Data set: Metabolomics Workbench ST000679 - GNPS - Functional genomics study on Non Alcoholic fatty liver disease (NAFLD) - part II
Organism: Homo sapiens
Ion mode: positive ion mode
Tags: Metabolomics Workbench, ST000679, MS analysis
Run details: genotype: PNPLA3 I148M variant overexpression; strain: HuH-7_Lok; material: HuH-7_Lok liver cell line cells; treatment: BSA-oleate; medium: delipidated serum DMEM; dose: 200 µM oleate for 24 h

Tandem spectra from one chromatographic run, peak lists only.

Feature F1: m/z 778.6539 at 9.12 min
High (> 50 %): m/z 743.6187, 778.6608
Mid (10–50 %): m/z 221.0473, 473.3307
Low (≤ 10 %): m/z 237.0426, 725.6109, 761.6352

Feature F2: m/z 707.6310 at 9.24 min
High (> 50 %): m/z 707.6368
Mid (10–50 %): m/z 184.0733, 425.3733, 429.2436, 680.6304
Low (≤ 10 %): m/z 149.1326, 159.1161, 163.1475, 175.1495, 177.1626, 191.1788, 203.1813, 215.1776, 217.2017, 255.2158, 269.2231, 271.2442, 283.2440, 285.2560, 315.2654, 317.1183, 407.3597, 407.3799, 672.4398, 687.6444, 689.5911, 689.6890, 690.6965

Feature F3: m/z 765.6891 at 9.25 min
High (> 50 %): m/z 680.6226, 765.6832
Mid (10–50 %): m/z 683.6334, 703.6002
Low (≤ 10 %): m/z 59.0631, 102.1279, 577.5296, 580.5416

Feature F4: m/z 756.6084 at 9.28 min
High (> 50 %): m/z 756.6041
Mid (10–50 %): m/z 337.2395, 696.5834
Low (≤ 10 %): m/z 184.0710, 264.2682, 474.4654, 697.4840, 754.1830

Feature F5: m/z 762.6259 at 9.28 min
High (> 50 %): m/z 491.4106, 519.4403, 680.6201
Mid (10–50 %): m/z 463.3797, 465.3911, 547.4706
Low (≤ 10 %): m/z 184.0742, 493.4277, 521.4540, 545.4514, 573.4963, 577.5219, 702.6009

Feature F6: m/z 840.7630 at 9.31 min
High (> 50 %): m/z 549.4860, 551.5040, 840.7618
Mid (10–50 %): m/z 523.4716, 577.5199, 578.5221, 579.5279, 805.7255, 823.7412
Low (≤ 10 %): m/z 567.4966, 763.5134, 775.5442

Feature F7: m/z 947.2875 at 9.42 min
High (> 50 %): m/z 947.2869
Low (≤ 10 %): m/z 59.0630, 601.5195, 602.5122, 603.5501, 883.7872, 911.7961, 929.7760, 944.2426

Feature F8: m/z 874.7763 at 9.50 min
High (> 50 %): m/z 874.7722
Mid (10–50 %): m/z 575.5024, 603.5347, 857.7598
Low (≤ 10 %): m/z 576.5060, 577.5181, 591.4986, 592.5003, 601.5220, 604.5421, 839.7444

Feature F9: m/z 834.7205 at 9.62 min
High (> 50 %): m/z 834.7329
Mid (10–50 %): m/z 523.4713, 549.4848
Low (≤ 10 %): m/z 88.1129, 285.2429, 339.2846, 521.4578, 534.4871, 535.4912, 547.4783, 551.5013, 575.5084, 577.5191, 799.6906, 817.7031, 817.7450

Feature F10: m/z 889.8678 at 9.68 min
High (> 50 %): m/z 889.8691
Low (≤ 10 %): m/z 88.1130, 264.2689, 502.5015, 549.4873, 550.4890, 573.4849, 575.5022, 576.5079, 577.5172, 578.5213, 589.4890, 590.4937, 591.4984, 603.5320, 604.5389, 605.5443, 606.5494, 619.5281, 630.5538, 784.7548, 802.7639, 826.6991, 829.7238, 854.7365, 855.7496, 872.7434, 873.7521

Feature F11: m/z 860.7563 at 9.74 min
High (> 50 %): m/z 860.7509
Mid (10–50 %): m/z 549.4861, 577.5190
Low (≤ 10 %): m/z 59.0620, 88.1129, 311.2514, 313.2721, 339.2865, 547.4651, 547.4990, 548.4596, 551.5008, 561.4521, 573.4626, 573.4919, 575.5045, 587.4714, 589.4738, 597.4880, 601.5067, 603.5344, 615.4987, 617.5197, 701.5812, 715.6010, 825.6812, 825.7120, 843.7082

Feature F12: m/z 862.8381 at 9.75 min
High (> 50 %): m/z 862.8298
Mid (10–50 %): m/z 603.5313
Low (≤ 10 %): m/z 59.0625, 88.1121, 221.0508, 339.2912, 549.4848, 550.4790, 550.5067, 551.5100, 553.5029, 563.4635, 563.4956, 575.5048, 576.5281, 577.5219, 578.5153, 579.5359, 589.5248, 725.6273, 743.6279, 746.6302, 785.6774, 804.7814, 827.6980, 845.7178, 845.7631, 860.0319

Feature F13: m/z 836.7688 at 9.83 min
High (> 50 %): m/z 836.7615
Mid (10–50 %): m/z 88.1132, 549.4908, 551.5036
Low (≤ 10 %): m/z 59.0634, 313.2713, 521.4580, 523.4740, 563.4721, 577.5271, 591.4910, 651.5339, 819.7111, 819.7438

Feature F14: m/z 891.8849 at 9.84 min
High (> 50 %): m/z 577.5185, 891.8844
Mid (10–50 %): m/z 576.5028, 578.5216, 591.5025, 592.4986, 593.5138, 601.5248, 603.5245, 603.5575, 604.5399, 619.5230, 823.6834, 856.7600, 874.7556, 874.7858
Low (≤ 10 %): m/z 88.1124, 547.4745, 574.4946, 575.4979, 618.5184, 786.7689, 797.6561, 804.7829, 831.6465, 857.7581, 874.7285, 875.7805

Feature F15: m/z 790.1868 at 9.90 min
High (> 50 %): m/z 649.5090
Mid (10–50 %): m/z 184.0770, 490.4868, 521.4342, 523.4579, 547.4816, 605.5317, 605.5438, 605.5609, 605.5732, 649.5364, 649.5741, 755.6506
Low (≤ 10 %): m/z 185.0796, 521.4554

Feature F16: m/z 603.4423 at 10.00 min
High (> 50 %): m/z 603.4374
Mid (10–50 %): m/z 197.0795
Low (≤ 10 %): m/z 121.1012, 133.0983, 135.1190, 147.1203, 149.1343, 163.1474, 203.1735, 229.1945, 235.0983, 237.1098, 247.2418, 251.1259, 265.2532, 285.2566, 297.2631, 323.2744, 351.2965, 393.3592, 407.3631, 533.3746, 543.4277, 571.3995, 571.4299, 585.4340

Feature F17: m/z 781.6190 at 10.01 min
High (> 50 %): m/z 781.6106
Mid (10–50 %): m/z 197.0801, 481.4217, 482.4268, 507.4380, 508.4494, 510.4576, 522.4611, 524.4725, 535.4673, 536.4777, 538.4896, 550.4957
Low (≤ 10 %): m/z 495.4518, 496.4590, 509.4633, 521.4489, 523.4689, 537.4943, 549.4967, 551.4999, 552.5015, 563.5120, 564.5104, 566.5322, 578.5156, 746.6357, 763.7770

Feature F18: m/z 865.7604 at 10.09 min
High (> 50 %): m/z 88.1129
Mid (10–50 %): m/z 89.1159, 552.5092, 577.5175, 578.5203
Low (≤ 10 %): m/z 551.4984, 848.7513

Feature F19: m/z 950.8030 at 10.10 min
High (> 50 %): m/z 950.8053
Mid (10–50 %): m/z 493.3885, 603.5353
Low (≤ 10 %): m/z 265.2518, 339.2897, 381.3000, 449.3634, 463.3812, 465.3940, 491.3764, 509.3830, 577.5186, 601.5229, 602.5256, 605.5197, 619.5307, 679.5770, 748.6443, 763.6671, 773.6261, 774.6648, 791.6595, 792.6731, 947.7737

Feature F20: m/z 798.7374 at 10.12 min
High (> 50 %): m/z 798.7384
Mid (10–50 %): m/z 524.4733, 552.4990, 553.5043
Low (≤ 10 %): m/z 391.2875, 391.3188, 496.4424, 497.4458, 498.4194, 498.4494, 499.4471, 521.4469, 522.4612, 523.4528, 523.4714, 525.4760, 526.4866, 527.4760, 527.4969, 550.4958, 551.4874, 554.5151, 555.5195, 578.5338, 579.5169, 580.5229, 581.5327, 781.7159

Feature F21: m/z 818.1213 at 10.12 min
High (> 50 %): m/z 521.4402, 547.4723, 549.4860, 577.5279
Mid (10–50 %): m/z 495.4257, 518.5186, 519.4333, 519.4684, 521.4673, 523.4612, 545.4489, 551.5093, 573.4767, 575.5040, 575.5328, 603.5485, 760.5840, 800.7880
Low (≤ 10 %): m/z 236.2345, 311.2542, 495.4775, 549.5156, 801.7189

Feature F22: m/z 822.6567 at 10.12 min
High (> 50 %): m/z 521.4567, 522.4598, 523.4622, 549.4831, 550.4905, 551.4936, 576.5071, 577.5111
Mid (10–50 %): m/z 547.4733, 548.4763, 575.5051, 578.5226, 579.5261, 604.5395, 605.5422, 805.7219
Low (≤ 10 %): m/z 524.4739, 525.4802, 603.5354, 820.1172

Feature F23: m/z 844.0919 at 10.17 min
High (> 50 %): m/z 521.4549, 545.4574, 547.4702, 549.4916, 573.4848, 575.4993, 577.5151, 603.5353
Mid (10–50 %): m/z 313.2755, 523.4694, 544.5467, 560.5778, 571.4686, 599.5072, 601.5039, 601.5292, 827.7093
Low (≤ 10 %): m/z 184.0708, 233.1856, 261.2266, 285.2429, 339.2848, 519.4366, 551.5032, 573.5253, 605.5473, 659.5929, 826.8269

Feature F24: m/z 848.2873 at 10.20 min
High (> 50 %): m/z 548.4758, 549.4830, 604.5381
Mid (10–50 %): m/z 339.2899, 547.4728, 550.4918, 551.4952, 574.4914, 575.5029, 576.5065, 577.5109, 602.5234, 603.5341, 605.5416
Low (≤ 10 %): m/z 340.2929, 573.4885, 578.5217, 601.5169, 830.7336, 831.7386

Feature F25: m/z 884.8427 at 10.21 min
High (> 50 %): m/z 563.5024, 575.5042, 585.4894, 866.8318, 867.7455
Mid (10–50 %): m/z 339.2888, 549.4869, 561.4869, 584.5739, 587.5042, 589.5176, 599.5042, 603.5359, 611.5030, 613.5197, 625.5240
Low (≤ 10 %): m/z 257.2252, 262.2531, 264.2683, 275.2342, 287.2393, 311.2575, 577.5167, 601.5187, 627.5378, 639.5349, 849.7399, 877.7272

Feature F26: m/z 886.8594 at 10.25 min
High (> 50 %): m/z 587.5024, 589.5195
Mid (10–50 %): m/z 563.5034, 575.5040, 601.5201, 603.5369, 604.6019, 615.5302, 868.8447, 869.7488
Low (≤ 10 %): m/z 561.4905, 564.5051, 565.5077, 573.4993, 577.5184, 622.6115, 630.6187, 632.6379

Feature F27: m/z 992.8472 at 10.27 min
High (> 50 %): m/z 992.8618
Mid (10–50 %): m/z 88.1124
Low (≤ 10 %): m/z 524.4827, 549.4984, 550.4875, 578.5286, 601.5085, 603.5385, 907.7744, 932.6957, 975.6912, 975.8134, 975.8323, 989.7059

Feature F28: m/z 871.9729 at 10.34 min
High (> 50 %): m/z 549.4838, 573.4875, 603.5327
Mid (10–50 %): m/z 551.5039, 575.5035, 577.5167, 599.4974, 601.5126, 627.5303, 855.7523
Low (≤ 10 %): m/z 289.2547, 339.2897, 837.7272, 855.7073

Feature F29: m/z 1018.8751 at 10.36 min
High (> 50 %): m/z 1001.7121, 1018.8690
Mid (10–50 %): m/z 88.1131, 549.4853, 550.4950
Low (≤ 10 %): m/z 575.4898, 578.5294, 731.4635, 854.7282, 854.7861, 958.7103, 958.7548, 1001.7652

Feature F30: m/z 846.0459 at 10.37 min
High (> 50 %): m/z 547.4696, 549.4788, 575.5084, 603.5346
Mid (10–50 %): m/z 523.4865, 547.4927, 551.4861, 563.4982, 577.5138, 577.5409

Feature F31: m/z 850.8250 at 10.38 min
High (> 50 %): m/z 550.4908, 551.4935, 605.5418
Mid (10–50 %): m/z 549.4882, 575.5045, 576.5073, 577.5125, 578.5224, 579.5255, 603.5353, 604.5388, 833.7527
Low (≤ 10 %): m/z 552.5073, 553.5115

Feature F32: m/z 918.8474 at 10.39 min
High (> 50 %): m/z 613.8931, 614.8974, 918.8478
Mid (10–50 %): m/z 88.1134
Low (≤ 10 %): m/z 612.8822

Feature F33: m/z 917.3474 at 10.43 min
High (> 50 %): m/z 612.8861, 613.8929, 917.3472
Mid (10–50 %): m/z 611.8810
Low (≤ 10 %): m/z 614.8970

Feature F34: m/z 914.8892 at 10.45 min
High (> 50 %): m/z 632.6345, 896.8781
Mid (10–50 %): m/z 604.5344, 605.5402, 610.8736, 611.8825, 612.8857, 613.8875, 614.5208, 615.5292, 650.6445, 897.7828
Low (≤ 10 %): m/z 590.5219, 591.5292, 592.5375, 603.5320, 609.8710, 614.6189

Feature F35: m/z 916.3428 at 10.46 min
High (> 50 %): m/z 916.3405
Mid (10–50 %): m/z 611.8806, 612.8862, 613.8907
Low (≤ 10 %): m/z 610.8706

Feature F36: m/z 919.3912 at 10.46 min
High (> 50 %): m/z 613.8925, 614.8958
Low (≤ 10 %): m/z 612.8870, 615.8979

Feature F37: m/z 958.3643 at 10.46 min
High (> 50 %): m/z 958.3785
Mid (10–50 %): m/z 88.1142, 102.1277
Low (≤ 10 %): m/z 59.0627, 60.0848, 74.0989, 340.2963, 563.5079, 563.5426, 577.4960, 603.5112, 603.5345, 604.5189, 613.9005, 614.8882, 627.5371, 675.5202, 955.7432, 955.8087

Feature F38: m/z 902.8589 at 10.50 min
High (> 50 %): m/z 603.5327
Mid (10–50 %): m/z 577.5186, 578.5229, 579.5256, 602.5235, 604.5427, 605.5409, 629.5438, 885.7870
Low (≤ 10 %): m/z 265.2530, 339.2899, 575.5035, 601.5179, 628.5380, 631.5620, 867.7743

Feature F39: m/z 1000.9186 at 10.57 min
High (> 50 %): m/z 116.1435, 1000.9219

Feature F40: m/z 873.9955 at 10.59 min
High (> 50 %): m/z 575.5109, 591.5318
Mid (10–50 %): m/z 576.5218, 577.5137, 603.5440, 786.5864, 857.7727
Low (≤ 10 %): m/z 574.5032

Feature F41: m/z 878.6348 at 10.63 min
High (> 50 %): m/z 578.5222, 579.5250
Mid (10–50 %): m/z 577.5189, 603.5341, 604.5384, 605.5419
Low (≤ 10 %): m/z 861.7830

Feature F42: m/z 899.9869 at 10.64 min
High (> 50 %): m/z 577.5197, 601.5180, 603.5312
Mid (10–50 %): m/z 575.5073, 576.5049, 578.5200, 600.5026, 600.5980, 605.5561, 627.5319, 629.5436, 883.7758
Low (≤ 10 %): m/z 271.2382, 289.2586, 313.2707, 339.2814, 579.5234, 599.5118, 600.6172, 602.5297, 602.5932, 604.5366, 617.6359, 626.5263, 628.5305, 812.5839, 882.7426, 882.7841

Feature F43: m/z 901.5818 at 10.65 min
High (> 50 %): m/z 577.5161, 578.5215, 602.5226, 603.5340, 604.5364
Mid (10–50 %): m/z 601.5200, 628.5385, 884.7802
Low (≤ 10 %): m/z 289.2520, 313.2741, 339.2896, 575.5015, 576.5070, 627.5348, 629.5502, 630.5536, 866.7689, 885.7938

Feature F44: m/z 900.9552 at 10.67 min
High (> 50 %): m/z 577.5192, 601.5174, 603.5345
Mid (10–50 %): m/z 627.5292, 883.7744
Low (≤ 10 %): m/z 289.2516, 339.2881, 575.5027

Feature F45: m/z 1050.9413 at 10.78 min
High (> 50 %): m/z 1050.9365
Low (≤ 10 %): m/z 88.1139, 138.0960, 163.1230, 577.5131, 605.5527, 659.6208, 729.5048, 878.8146, 878.8456, 883.7752, 910.8226, 935.7458, 935.8365, 983.7906, 999.8162, 1015.8274, 1033.7614, 1033.7827

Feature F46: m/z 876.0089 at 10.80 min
High (> 50 %): m/z 576.5025, 577.5137
Mid (10–50 %): m/z 575.4997, 603.5353, 604.5391, 858.7564
Low (≤ 10 %): m/z 551.4988, 578.5306

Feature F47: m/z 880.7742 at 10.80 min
High (> 50 %): m/z 578.5226, 579.5275, 580.5373, 581.5411, 606.5540, 607.5578
Mid (10–50 %): m/z 577.5185, 605.5496
Low (≤ 10 %): m/z 552.5067, 553.5098, 863.7961

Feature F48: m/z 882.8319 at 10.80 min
High (> 50 %): m/z 882.8242
Mid (10–50 %): m/z 580.5333, 581.5384, 582.5460
Low (≤ 10 %): m/z 554.5107, 555.5185, 577.5212, 578.5065, 578.5314, 579.5268, 583.5501, 606.5556, 607.5546, 607.5919, 608.5602, 609.5628, 610.5859, 865.8220, 880.0043

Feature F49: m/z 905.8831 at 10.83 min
High (> 50 %): m/z 578.5215, 604.5378, 605.5486, 606.5519, 632.5687
Mid (10–50 %): m/z 577.5179, 603.5336, 631.5657, 888.8114
Low (≤ 10 %): m/z 579.5327, 580.5367, 902.9413

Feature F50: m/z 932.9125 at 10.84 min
High (> 50 %): m/z 604.5372, 605.5399, 631.5642, 632.5678, 633.5710
Mid (10–50 %): m/z 603.5335, 659.5898, 915.8291
Low (≤ 10 %): m/z 265.2525, 577.5158, 578.5227, 579.5259, 606.5532, 607.5560, 630.5529, 658.5842, 661.6025, 897.8140, 929.8742

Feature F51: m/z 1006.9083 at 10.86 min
High (> 50 %): m/z 683.5976, 707.5962, 989.8532
Mid (10–50 %): m/z 339.2881, 603.5341, 627.5354, 629.5505, 631.5643, 633.5811, 651.5385, 655.5637, 659.5955, 679.5656, 681.5812, 685.6098, 733.6113
Low (≤ 10 %): m/z 577.5228, 625.5208, 705.5828, 971.8445
